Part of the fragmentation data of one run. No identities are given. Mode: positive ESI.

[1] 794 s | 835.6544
strong (>30%): 776.5903 652.5984
medium (5-30%): 748.4944 772.5261
weak (<5%): 662.6121

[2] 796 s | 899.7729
strong (>30%): 602.5211 600.5030 601.5161 882.7630 599.5002
medium (5-30%): 184.0733 714.6448 604.5372
weak (<5%): 812.6144

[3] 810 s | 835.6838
strong (>30%): 776.5898 652.5992
medium (5-30%): 748.4937 772.5198 775.5164
weak (<5%): 662.6082 184.0724 650.5168

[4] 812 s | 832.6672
strong (>30%): 832.6588
medium (5-30%): 717.6714
weak (<5%): 745.4731 647.5938 747.4935 691.6489 769.4721 184.0727 774.5372 659.5928

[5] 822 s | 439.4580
strong (>30%): 88.1132 439.4610
medium (5-30%): 352.3577 102.1284 422.3632 352.2368
weak (<5%): 338.2109 352.2034 421.2368 379.1584

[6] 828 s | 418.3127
strong (>30%): 88.1132 401.3408
medium (5-30%): 383.3206 102.1289 383.2822
weak (<5%): 365.3199 333.0235 401.2267 313.9435 357.9403

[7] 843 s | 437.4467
strong (>30%): 88.1135 437.4439 339.2909
medium (5-30%): 377.2008 392.2877 350.3424 149.0226 419.2553 377.2505 102.1281

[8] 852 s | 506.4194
strong (>30%): 116.1438 506.4198 88.1133
medium (5-30%): 102.1287
weak (<5%): 471.2223

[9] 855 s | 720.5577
strong (>30%): 605.5459 720.5520
weak (<5%): 703.5253 579.5291 184.0726

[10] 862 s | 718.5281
strong (>30%): 603.5331 577.5168
medium (5-30%): 184.0735 701.5077

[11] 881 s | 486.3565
strong (>30%): 486.3530
medium (5-30%): 88.1128 413.2679 456.3343
weak (<5%): 399.2484 321.2090 102.1288 322.2189 59.0618 468.2430

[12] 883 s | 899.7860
strong (>30%): 602.5178 600.5038 882.7593 601.5172 599.4990
medium (5-30%): 714.6443 184.0732 812.5374 604.5317 812.6150

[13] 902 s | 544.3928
strong (>30%): 544.3932 154.1208 227.0842
medium (5-30%): 413.2647 509.3344 135.0815 167.9935 224.0195 526.1276 173.0973

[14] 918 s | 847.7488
strong (>30%): 662.6143 847.7508 760.5812
medium (5-30%): 576.5052 574.4899 550.4893 184.0733 575.5015 661.6105 548.4753

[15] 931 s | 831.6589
strong (>30%): 831.6594
medium (5-30%): 690.6460 716.6653 730.5740 768.5178 184.0736
weak (<5%): 441.2961 746.5032 413.2678 463.2192

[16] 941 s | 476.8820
strong (>30%): 416.9892 88.1132 459.2786 416.9550 398.9620 296.9093 263.0117 432.9817 356.9427
medium (5-30%): 269.0314

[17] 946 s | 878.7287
strong (>30%): 878.7250
medium (5-30%): 579.5275 605.5447 578.5220 577.5189 604.5346
weak (<5%): 689.6433 818.5496 603.5240 819.6365

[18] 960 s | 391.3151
strong (>30%): 149.0232
medium (5-30%): 167.0336 279.1589
weak (<5%): 71.0873 113.1329 121.0282 261.1484

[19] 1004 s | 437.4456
strong (>30%): 88.1133 437.4461 339.2879
medium (5-30%): 377.1952 350.3414 392.2863 256.9627 149.0234 419.2502 102.1283

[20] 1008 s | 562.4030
strong (>30%): 562.4004
medium (5-30%): 88.1131
weak (<5%): 102.1285 482.4132 504.1977 504.1868 413.2648

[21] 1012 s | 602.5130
strong (>30%): 602.5106 88.1129
medium (5-30%): 212.1175
weak (<5%): 507.1566 525.2235 417.2544 416.2628 413.2712 525.8993 482.2050

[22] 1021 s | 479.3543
strong (>30%): 88.1134
medium (5-30%): 89.1165

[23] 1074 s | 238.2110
strong (>30%): 88.1135
medium (5-30%): 238.2108 196.1466
weak (<5%): 196.1081 89.1158 84.0824 136.9197 221.1496 155.0850

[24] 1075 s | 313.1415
strong (>30%): 149.0235 91.0556 313.1424 205.0842
medium (5-30%): 226.1539 88.1141 239.0723 184.1026 65.0427
weak (<5%): 100.0432

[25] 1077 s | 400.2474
strong (>30%): 88.1135 400.2477 383.2805
medium (5-30%): 271.1558 339.9758
weak (<5%): 121.0644 165.0912 219.9212 88.0789 295.9113

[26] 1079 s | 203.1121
strong (>30%): 143.0557 82.9994 101.0092 203.1088
medium (5-30%): 143.0175 102.0929 102.1283 161.0647 111.0055 101.9480

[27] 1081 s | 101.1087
strong (>30%): 101.1118 59.0625
medium (5-30%): 84.0900 56.0625 55.0602 59.0730
weak (<5%): 60.0499 54.0455 60.0653

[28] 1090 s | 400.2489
strong (>30%): 88.1130 400.2478 271.1535 383.2797
medium (5-30%): 339.9702 338.9643
weak (<5%): 256.9627 88.0767 165.0866 257.9618

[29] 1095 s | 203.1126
strong (>30%): 82.9989 143.0548 101.0089 203.1118
medium (5-30%): 143.0196 101.9500 161.0670
weak (<5%): 84.0049 119.0196 102.9614

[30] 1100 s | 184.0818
strong (>30%): 82.9990 124.0251 143.0555 101.0095
medium (5-30%): 184.0793 84.0819 125.1097 101.1076 111.0065 161.0618

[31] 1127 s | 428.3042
strong (>30%): 428.3002 88.1133 102.1283
medium (5-30%): 271.1546 100.1131 299.1501 383.3299 367.9645
weak (<5%): 165.0910 368.0124

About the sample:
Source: Mus musculus
Enos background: +/+
Health: control
Material: sciatic nerve
Genotype: db/m
Title: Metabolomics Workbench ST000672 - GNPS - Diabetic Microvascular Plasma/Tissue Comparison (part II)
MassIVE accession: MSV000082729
